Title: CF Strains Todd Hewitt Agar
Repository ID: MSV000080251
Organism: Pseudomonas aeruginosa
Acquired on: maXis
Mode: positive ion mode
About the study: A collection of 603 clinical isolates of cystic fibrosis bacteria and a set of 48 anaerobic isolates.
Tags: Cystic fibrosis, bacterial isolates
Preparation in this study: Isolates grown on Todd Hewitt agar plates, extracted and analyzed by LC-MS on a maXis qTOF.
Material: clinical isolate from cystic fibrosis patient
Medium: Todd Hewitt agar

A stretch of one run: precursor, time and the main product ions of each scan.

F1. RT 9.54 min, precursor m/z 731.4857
729.4997	12
729.0015	24
728.4963	15
689.4472	9
688.4471	19
687.4417	100
686.4384	97
685.4313	11
592.5463	10
591.5254	14

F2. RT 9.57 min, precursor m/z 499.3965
499.3947	100
484.4149	16
442.2220	13
439.3505	14
413.2530	13
351.2161	13
241.1021	16
223.0975	20
193.1946	14
184.8911	14

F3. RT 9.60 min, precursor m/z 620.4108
620.4025	100
618.4559	30
618.3870	24
617.4507	36
419.2639	37
345.1809	26
284.8188	32
260.1339	24
249.1098	24
110.0393	29

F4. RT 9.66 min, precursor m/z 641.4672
639.4095	37
584.3864	24
579.4204	20
532.2933	23
477.3188	46
280.1551	100
278.1365	45
262.1443	23
234.1483	56
232.1316	20

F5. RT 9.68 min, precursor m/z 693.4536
693.4502	100
691.5398	14
691.4932	17
691.4417	17
690.4331	16
663.4681	15
551.3203	16
483.3697	13
242.2889	19
211.0983	14

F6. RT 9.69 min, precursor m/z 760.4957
760.4929	100
758.4928	30
758.0194	34
757.5151	27
700.4707	15
698.4782	18
508.9171	13
471.3951	12
101.0706	17
99.1003	15

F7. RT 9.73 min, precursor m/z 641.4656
639.4261	24
586.4081	32
584.3936	25
478.3210	34
477.3160	100
298.1646	58
280.1541	47
262.1421	36
234.1488	45
216.1389	35

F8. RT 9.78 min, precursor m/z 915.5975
748.5444	8
686.4426	9
685.4287	10
260.1701	25
259.1681	100
258.1765	8
258.1541	8
257.0948	10
203.1307	12
148.0154	8

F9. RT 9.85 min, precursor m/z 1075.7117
688.4570	4
687.4409	8
686.4371	31
685.5610	4
685.4326	100
465.1656	5
414.2698	13
413.4466	5
413.2634	49
413.2065	5

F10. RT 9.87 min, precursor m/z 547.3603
414.2726	24
413.2671	100
342.3359	12
301.1406	37
295.1949	12
227.0914	12
157.0839	98
156.8931	12
156.1371	13
154.1192	13

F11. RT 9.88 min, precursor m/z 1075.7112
688.4490	10
687.4409	15
686.4402	59
685.4360	100
671.1981	10
565.2000	10
414.2646	19
413.3587	10
413.2648	71
358.7411	9

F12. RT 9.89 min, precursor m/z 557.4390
557.4398	100
555.4123	25
515.3114	14
498.3593	19
443.2854	18
413.2644	14
386.2260	13
274.1039	16
236.1218	11
209.1162	11

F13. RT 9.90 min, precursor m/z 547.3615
545.4316	18
413.2640	100
302.1432	20
301.1397	19
296.9121	16
278.1378	23
266.1370	19
171.0119	15
167.0756	15
157.0827	71

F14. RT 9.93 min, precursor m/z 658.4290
658.4308	100
656.5007	14
656.4462	22
655.4630	26
607.3925	20
551.3284	22
310.1590	18
157.1074	15
125.9784	13
115.0814	12

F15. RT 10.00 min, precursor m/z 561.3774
561.3787	100
559.3807	52
558.4364	22
515.3259	23
474.3550	15
449.2464	23
310.3113	18
238.1176	16
237.1157	44
148.1151	15

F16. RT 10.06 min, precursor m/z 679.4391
679.4376	100
677.4196	50
608.3989	30
607.3906	59
552.3344	28
551.3271	68
496.2699	27
495.2669	40
239.0909	24
195.1012	23

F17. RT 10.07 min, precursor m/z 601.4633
601.4650	100
599.4252	6
433.3705	7
421.2729	6
329.1803	8
316.1845	5
266.1299	6
195.1474	6
181.1211	5
107.9667	6

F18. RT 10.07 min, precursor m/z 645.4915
645.4888	100
643.5219	12
587.3909	20
574.4858	12
263.1367	11
236.1365	11
235.1295	14
224.0992	12
208.2112	13
89.0619	11

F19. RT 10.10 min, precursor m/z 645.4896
645.4904	100
562.4664	12
533.8679	11
359.2079	11
320.1907	11
290.1715	11
281.1404	12
231.1232	10
208.7797	11
117.0951	12

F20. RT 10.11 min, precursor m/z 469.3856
469.3874	100
466.5204	2
466.3510	2
416.9801	2
276.2161	2
259.1045	2
252.0083	3
153.0992	3
140.9721	2
117.0695	3

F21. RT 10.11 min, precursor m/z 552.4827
550.6287	100
505.4842	10
469.4040	9
443.2393	9
373.1190	10
298.3389	9
287.1423	9
231.1006	12
213.0899	15
88.1135	9

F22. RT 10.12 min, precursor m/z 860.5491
860.5532	48
731.4171	19
675.3541	19
581.2393	39
563.2262	24
528.3038	24
527.3022	100
472.2408	23
471.2390	57
415.1761	76

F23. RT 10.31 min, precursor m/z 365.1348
350.3414	66
349.3256	69
294.1675	60
284.2958	77
199.9703	82
181.0624	69
166.1619	100
141.1631	77
124.0999	60
97.0980	75

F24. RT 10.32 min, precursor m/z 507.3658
507.3663	100
505.3362	21
395.2409	15
393.2249	11
371.2093	14
371.1607	11
357.1468	12
311.2981	11
281.0943	11
196.1323	14

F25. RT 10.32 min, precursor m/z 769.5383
769.5354	100
714.4739	18
477.3133	14
408.2418	23
389.2055	15
352.1746	15
334.1681	27
332.1529	15
259.1430	14
243.1350	22

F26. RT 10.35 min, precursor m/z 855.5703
855.5683	100
852.5373	29
851.5358	30
691.4261	20
688.4589	30
477.3130	21
433.2369	22
360.1973	30
299.0559	18
199.1386	19

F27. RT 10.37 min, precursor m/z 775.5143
775.5074	100
773.5771	53
773.4948	88
772.4898	78
662.3842	42
630.3271	30
542.3425	32
288.3553	32
286.1503	35
177.1195	32

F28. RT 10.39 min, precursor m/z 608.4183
608.4233	64
606.4079	51
605.4007	100
548.4050	22
547.3907	26
545.3793	49
495.2929	56
227.0937	22
225.0760	33
207.0602	20

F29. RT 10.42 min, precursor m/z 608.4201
608.4223	89
606.4070	42
605.3992	100
495.2879	57
493.2729	21
283.2642	31
227.0897	37
225.0736	41
221.0428	34
163.0774	25

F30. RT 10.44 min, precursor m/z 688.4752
688.4714	100
686.4533	50
685.4385	41
632.4475	16
628.4556	10
627.4462	9
626.4393	13
576.3491	9
400.2396	7
308.1465	8

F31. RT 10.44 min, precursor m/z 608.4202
608.4202	100
606.4074	54
605.4052	63
546.3804	23
496.2942	33
495.2918	47
437.2782	21
350.1917	28
281.0538	31
225.0706	22

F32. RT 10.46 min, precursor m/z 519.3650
519.3649	100
517.3614	20
517.3285	19
516.3710	18
407.2336	23
363.1655	19
271.1927	18
270.3304	16
235.1758	16
121.1022	15

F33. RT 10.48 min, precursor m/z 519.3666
519.3650	100
517.4539	11
517.3691	10
517.3251	9
513.7511	8
408.2435	11
407.2397	42
364.1766	8
320.2852	7
106.9709	8

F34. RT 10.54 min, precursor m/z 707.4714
707.4716	100
705.5092	12
705.4531	26
704.5516	9
647.4721	13
646.4598	20
307.2414	9
265.1069	8
215.1609	9
174.9672	8

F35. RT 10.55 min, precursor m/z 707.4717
707.4720	100
705.5049	15
705.4533	24
703.5182	8
647.4640	10
646.4616	11
624.4852	8
607.3907	12
595.3459	9
551.3213	9

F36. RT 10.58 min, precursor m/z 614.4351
614.4327	100
611.8826	25
503.3076	26
502.3110	33
483.6572	20
412.9491	22
381.3142	18
369.3600	19
184.8897	29
133.0860	31

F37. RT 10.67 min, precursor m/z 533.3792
533.3795	29
531.3877	20
485.3116	13
421.3132	13
421.2500	24
378.2993	20
299.3041	38
282.2797	100
281.2938	14
130.1577	11

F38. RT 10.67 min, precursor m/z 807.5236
807.5257	100
805.5109	38
801.6292	13
505.3287	17
458.9565	14
435.3589	13
189.0692	13
176.1382	14
115.0752	13
87.0454	15

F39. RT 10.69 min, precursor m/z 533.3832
533.3781	51
531.4431	21
531.3796	17
477.3231	14
473.3573	14
421.2600	22
379.2990	17
378.3172	14
282.2789	100
266.1760	21

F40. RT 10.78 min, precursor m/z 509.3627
509.3594	100
507.3341	9
469.3303	24
467.2013	8
415.8077	8
397.2324	25
325.2096	8
283.2574	14
267.2733	8
189.0233	11

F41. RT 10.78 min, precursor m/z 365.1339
363.1525	82
284.2961	80
228.2373	89
186.1834	90
169.2022	100
163.1470	87
134.9991	100
130.1606	80
107.9682	98
95.0968	98

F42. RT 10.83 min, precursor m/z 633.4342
633.4350	100
631.4073	32
521.3058	53
411.1949	20
383.2042	15
356.0913	17
309.2840	19
240.0570	15
184.8943	15
162.9996	16

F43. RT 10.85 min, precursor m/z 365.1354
363.2122	67
349.3235	100
324.3275	75
306.1729	62
302.2203	94
240.1306	86
184.8913	94
119.0737	90
112.1323	98
90.9819	89

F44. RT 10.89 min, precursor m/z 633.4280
633.4297	100
631.4038	7
577.3703	11
523.3128	9
522.3123	11
521.3082	26
409.1830	6
292.7278	6
195.0598	7
107.9692	6

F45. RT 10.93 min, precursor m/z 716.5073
716.5068	100
391.2871	15
341.1557	22
336.2423	17
335.2184	47
293.1657	18
207.1341	17
200.1332	15
157.1270	17
131.0302	15

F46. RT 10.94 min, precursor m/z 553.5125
553.5090	16
551.7554	51
551.4713	19
550.7497	100
496.4158	7
371.2608	9
314.2530	8
313.2501	68
263.2669	7
117.1148	6

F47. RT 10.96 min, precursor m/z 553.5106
553.5079	57
551.7537	19
551.4765	6
550.7487	26
316.2460	4
315.2467	10
314.2515	29
313.2491	100
312.2412	4
263.2551	9

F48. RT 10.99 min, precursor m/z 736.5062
736.5051	63
734.5157	100
733.9788	57
733.4857	92
732.5312	50
675.4826	26
624.3746	20
239.0907	30
221.0775	24
193.0872	28

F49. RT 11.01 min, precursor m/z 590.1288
590.1275	20
588.6143	50
587.6131	100
587.5604	22
587.4973	22
447.3538	18
273.2218	17
186.1434	18
157.1224	17
108.1393	31

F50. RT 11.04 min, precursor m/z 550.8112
550.8102	100
548.5853	8
508.4365	5
371.2862	6
314.2898	5
313.2837	44
283.2215	6
204.0812	6
200.9264	6
107.0042	7

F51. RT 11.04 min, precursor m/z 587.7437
587.7414	100
435.4590	12
433.1635	12
422.7655	16
390.3786	12
215.2097	13
199.2053	14
171.1571	16
157.1421	14
149.0151	16

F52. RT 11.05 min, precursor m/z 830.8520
830.8517	100
828.8408	21
770.8042	15
587.5804	12
561.2021	13
445.4191	12
329.3031	13
215.2156	15
157.1795	14
87.0731	12

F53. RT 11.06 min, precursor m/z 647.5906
647.5913	100
587.6700	12
537.4417	12
535.4382	24
406.3150	10
378.3092	15
322.2349	14
304.2214	16
211.1021	23
95.1119	11

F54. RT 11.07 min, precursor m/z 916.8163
916.8182	100
914.8120	26
856.7883	19
666.7123	13
620.4239	13
573.5224	14
385.8269	13
244.2217	15
186.1646	14
87.0648	13

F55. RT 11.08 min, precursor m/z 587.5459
587.5457	100
565.3777	22
495.3210	15
481.3080	20
467.1882	15
443.2041	15
317.2064	14
241.8801	18
215.1055	16
117.0920	32

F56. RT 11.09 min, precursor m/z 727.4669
727.4627	100
687.4272	40
686.4277	54
685.4329	92
295.1359	44
294.1331	80
264.1743	36
258.1604	36
157.1287	34
145.0820	35

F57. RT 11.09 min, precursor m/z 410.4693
410.4714	100
391.2380	13
343.1260	15
283.3004	12
255.1381	12
243.0874	13
182.1872	12
151.0321	12
121.0995	13
84.0959	16

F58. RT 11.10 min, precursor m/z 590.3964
588.7322	15
588.5471	51
587.5438	100
587.3359	18
518.9787	16
447.2890	15
302.2022	16
190.1254	17
175.1326	15
117.0918	15

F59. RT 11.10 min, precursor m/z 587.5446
587.5438	100
562.1295	19
549.9791	17
453.0887	15
450.3170	16
372.2490	18
311.3032	15
273.2064	15
143.0893	17
127.1496	20

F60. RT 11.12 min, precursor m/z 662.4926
662.4934	100
660.5163	10
660.4341	10
659.4807	8
551.3766	10
550.3743	17
420.3124	15
337.1616	11
336.1757	11
132.0993	7

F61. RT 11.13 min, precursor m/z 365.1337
352.4082	83
322.0360	69
318.3188	100
258.9593	75
251.1179	80
233.1153	75
229.0509	98
184.1672	68
183.1825	94
82.9512	68

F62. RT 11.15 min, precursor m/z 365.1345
365.1360	100
363.3256	44
324.3702	45
305.1092	62
246.1064	59
218.9155	65
194.0352	53
183.1927	73
177.0666	38
80.9485	67

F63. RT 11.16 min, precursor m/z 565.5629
563.4279	19
562.3541	17
328.3313	20
327.3374	27
310.3062	100
309.3340	26
300.3602	16
283.2755	33
282.2793	61
281.3034	26

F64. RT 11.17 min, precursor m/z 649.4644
649.4622	100
647.4464	61
589.4495	6
538.3427	12
537.3385	24
535.3242	9
425.2111	8
213.0747	20
211.0616	7
195.0647	6

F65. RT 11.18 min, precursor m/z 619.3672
619.3674	100
617.4946	19
617.4612	18
574.3666	31
457.2804	14
423.2294	14
405.2379	14
253.1419	15
177.1064	14
107.9721	15

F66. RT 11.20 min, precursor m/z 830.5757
830.5750	100
828.6351	5
828.5593	13
771.5638	8
770.5530	7
352.1850	6
352.1593	6
334.1667	12
316.1457	7
295.1190	8

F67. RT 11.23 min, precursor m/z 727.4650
727.4646	73
685.4307	69
667.5488	62
294.1339	100
258.1608	39
203.1266	39
200.1178	39
175.1410	40
157.1245	40
133.0851	71

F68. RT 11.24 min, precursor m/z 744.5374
744.5386	100
742.5242	32
687.4806	7
685.5161	7
684.5254	8
630.3994	6
309.1514	10
308.1522	7
290.1382	9
251.0929	12

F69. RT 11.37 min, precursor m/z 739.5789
737.5346	30
736.4515	25
735.4449	30
576.4325	29
575.4334	28
572.3967	32
326.1581	49
309.1545	28
308.1483	100
290.1424	25

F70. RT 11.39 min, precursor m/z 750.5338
750.5283	45
748.5086	74
748.3981	10
747.4982	100
746.5397	25
607.3975	11
575.3578	16
311.1192	14
252.0931	13
251.0905	50

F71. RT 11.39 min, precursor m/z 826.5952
826.5914	86
823.5455	100
477.3123	81
431.2747	43
350.1602	47
335.1588	52
233.1796	43
216.9230	71
203.1223	53
157.0895	42

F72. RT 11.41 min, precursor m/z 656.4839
656.4861	100
633.8854	10
546.3799	18
545.4114	11
544.3542	47
447.2981	11
195.1444	12
189.0882	11
173.0921	11
138.0880	11

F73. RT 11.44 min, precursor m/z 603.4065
603.4000	100
601.6680	17
601.5302	25
601.4695	26
600.5252	17
371.2347	20
313.1833	17
186.1295	18
176.0629	31
90.9762	17

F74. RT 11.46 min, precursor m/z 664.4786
664.4798	13
662.4664	65
662.3206	6
661.5968	7
661.4658	100
660.1746	7
273.1907	7
249.2006	7
203.1366	7
200.1219	6

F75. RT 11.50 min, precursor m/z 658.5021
658.5022	100
656.4856	12
601.4355	2
549.3331	2
547.3799	5
546.3758	16
545.3652	2
544.3636	4
434.2531	3
225.0762	7

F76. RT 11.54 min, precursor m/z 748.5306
748.5341	100
746.5572	14
745.5448	33
744.5454	18
688.5157	30
667.5406	29
666.5404	23
563.6610	13
519.0180	13
253.1047	20

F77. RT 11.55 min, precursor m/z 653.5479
546.3792	30
544.3623	22
434.2488	34
282.3155	30
282.1422	25
265.1290	30
264.1238	100
225.0824	37
207.0674	24
192.1392	28

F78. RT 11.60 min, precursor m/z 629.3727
629.3708	100
611.5010	14
595.8035	14
389.2562	18
341.1747	17
326.3075	13
289.2515	14
223.0564	20
176.0634	16
118.0869	17

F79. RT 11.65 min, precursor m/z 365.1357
325.6608	82
324.3169	73
319.2532	81
319.2070	84
309.2173	82
224.1439	71
184.8880	81
184.0598	100
174.1060	71
116.0498	74

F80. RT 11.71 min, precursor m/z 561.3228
561.3272	75
559.5155	74
559.4504	16
559.3803	100
558.4529	17
515.3067	22
289.2673	16
285.9936	17
190.9708	17
122.0684	17

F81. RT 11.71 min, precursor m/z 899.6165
390.2870	35
348.9799	32
328.7599	27
287.1804	50
258.1648	44
228.8044	28
203.1241	53
200.1225	48
157.1240	69
87.0428	100

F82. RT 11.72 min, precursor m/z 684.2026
430.0843	34
429.0865	51
359.0313	100
356.0687	38
355.0712	50
341.0184	33
299.0647	45
295.1076	30
227.0483	29
225.0432	63

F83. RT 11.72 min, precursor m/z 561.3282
561.3225	40
559.5153	58
559.3810	100
515.3308	30
513.3856	14
467.2230	17
289.1603	16
274.0958	14
158.0232	15
135.0014	14

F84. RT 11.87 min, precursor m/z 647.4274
645.5145	11
610.4258	13
609.6226	13
609.4252	31
608.4215	100
337.2382	11
314.2328	12
305.1061	12
225.0973	11
177.0933	11

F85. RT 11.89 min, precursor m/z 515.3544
515.3535	100
513.3216	14
470.3398	13
347.0967	13
310.8311	14
283.3077	15
283.2576	12
256.2625	12
172.0739	13
147.0886	13

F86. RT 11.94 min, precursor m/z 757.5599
757.5605	100
755.5128	20
755.4573	22
425.0029	22
371.2398	22
355.0722	20
233.1709	25
216.9244	21
195.1432	18
117.0877	20

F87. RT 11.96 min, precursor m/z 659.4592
659.4618	100
657.5007	13
657.3864	13
490.3530	11
477.3140	11
467.2198	12
312.9840	12
258.9738	11
149.1559	11
90.9736	12

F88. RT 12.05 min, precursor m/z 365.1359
363.1518	73
352.3943	76
324.3599	72
213.8397	63
199.1276	65
162.0465	56
150.0762	56
147.0017	74
145.8495	76
90.9763	100

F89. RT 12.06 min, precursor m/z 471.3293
471.3300	100
469.3888	25
469.3461	18
374.9867	21
299.9749	22
231.2470	24
213.1133	20
161.0157	18
128.1427	18
111.1116	19

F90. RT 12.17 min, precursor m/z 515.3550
515.3494	100
513.4052	16
473.3049	12
469.3079	14
413.2977	11
283.2655	15
216.9351	13
186.9163	12
158.9715	11
135.1167	11

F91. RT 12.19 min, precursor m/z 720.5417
720.5372	100
609.4176	14
608.4120	32
548.3946	11
496.2993	19
317.2001	11
316.2272	21
226.9534	10
186.1220	12
157.1047	12

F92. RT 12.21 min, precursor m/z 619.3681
619.3646	100
617.4746	10
573.3597	25
540.0540	12
506.2207	11
313.3533	11
289.9444	11
255.1564	16
203.8995	12
181.0970	10

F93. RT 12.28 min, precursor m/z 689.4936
689.4926	100
687.5319	16
686.5672	18
686.4404	42
653.4979	15
578.3673	20
577.3661	16
465.2358	19
340.3103	14
222.0527	14

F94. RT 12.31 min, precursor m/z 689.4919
689.4923	100
687.4612	14
686.4341	13
579.3635	9
577.3752	16
465.2549	13
392.2404	8
296.0101	8
157.1289	8
133.0904	9

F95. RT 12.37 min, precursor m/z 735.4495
735.4518	100
675.6428	13
654.4298	13
525.1569	14
468.2117	12
162.0488	14
152.1482	12
118.0800	13
116.9895	13
95.0887	12

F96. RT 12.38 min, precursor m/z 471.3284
471.3286	100
469.3888	22
468.9162	18
427.3701	22
275.2086	18
270.2840	23
218.1663	19
172.1183	32
135.0011	25
107.9659	18

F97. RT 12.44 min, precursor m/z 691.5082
691.5073	100
689.6194	4
689.4946	46
591.0068	4
579.3817	19
578.3740	4
577.3657	16
465.2448	4
443.2665	4
175.9518	4

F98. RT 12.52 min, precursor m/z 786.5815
786.5822	100
784.6713	6
784.5692	31
698.4426	6
579.8232	6
560.3303	6
216.9152	5
189.0906	6
175.1343	6
87.0504	6

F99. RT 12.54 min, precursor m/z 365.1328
365.1302	58
325.3333	42
307.1154	45
184.1887	44
183.1771	45
172.9715	42
161.0240	69
144.0850	47
130.1597	68
90.9769	100

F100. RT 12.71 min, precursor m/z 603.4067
603.4093	100
601.4691	37
467.2059	28
367.7953	16
280.9764	15
243.9458	14
226.9520	15
186.1231	16
161.0255	18
135.0078	17

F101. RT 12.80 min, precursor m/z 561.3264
561.3270	100
559.5163	49
559.3839	55
555.5014	15
515.3136	17
505.1755	12
493.1968	11
400.2319	12
191.9287	12
123.0768	13

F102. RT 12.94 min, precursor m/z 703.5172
703.5187	100
591.3827	27
462.2837	27
434.2871	24
350.1579	24
322.1630	17
304.1519	20
286.1366	31
215.1392	14
97.0672	14

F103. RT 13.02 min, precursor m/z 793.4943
793.4955	100
790.5596	26
710.3972	19
546.3705	17
537.4080	24
362.9368	28
354.8812	19
283.2816	18
252.9877	19
226.9598	20

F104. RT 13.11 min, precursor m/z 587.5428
587.5455	100
554.3708	34
516.7581	16
453.1696	14
305.0152	15
299.0075	15
247.2051	18
216.9231	20
135.0008	17
130.1576	15

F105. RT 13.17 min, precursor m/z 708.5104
665.4597	15
664.4571	45
663.4534	57
608.3909	49
607.3900	90
552.3273	39
551.3281	100
496.2685	25
495.2649	72
226.9517	18

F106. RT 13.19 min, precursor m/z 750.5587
685.4451	21
607.3915	42
551.3434	18
551.2963	15
336.9380	15
243.9455	16
226.9503	100
216.9233	36
200.9524	21
90.9763	15

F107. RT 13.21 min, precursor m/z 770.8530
634.8726	21
566.8911	20
498.9040	39
430.9147	100
362.9272	62
294.9380	17
233.1834	14
226.9527	79
175.9607	16
109.0783	17

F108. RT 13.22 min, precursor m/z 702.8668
430.9201	21
362.9292	50
294.9394	26
227.9524	16
226.9529	100
195.0011	10
162.0471	13
158.9674	44
99.0809	11
90.9771	10

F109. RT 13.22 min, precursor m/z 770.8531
498.9071	26
430.9138	50
425.2580	16
362.9274	61
294.9387	25
242.2898	17
227.9565	25
226.9528	100
195.0094	19
140.9629	17

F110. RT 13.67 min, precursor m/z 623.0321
623.0326	100
512.8896	58
508.5947	59
504.3892	50
503.9339	49
494.1949	48
483.8641	57
454.4160	47
328.9483	45
129.1417	74

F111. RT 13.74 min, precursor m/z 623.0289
623.0294	100
506.0243	42
494.3891	42
474.8718	39
465.5092	42
441.1651	44
409.3787	45
406.9609	56
330.1788	47
173.1552	43

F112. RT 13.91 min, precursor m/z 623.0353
623.0322	100
512.8627	17
509.2943	17
495.9111	20
483.9648	16
445.8585	18
437.9021	19
431.8495	19
425.9786	18
391.9275	25
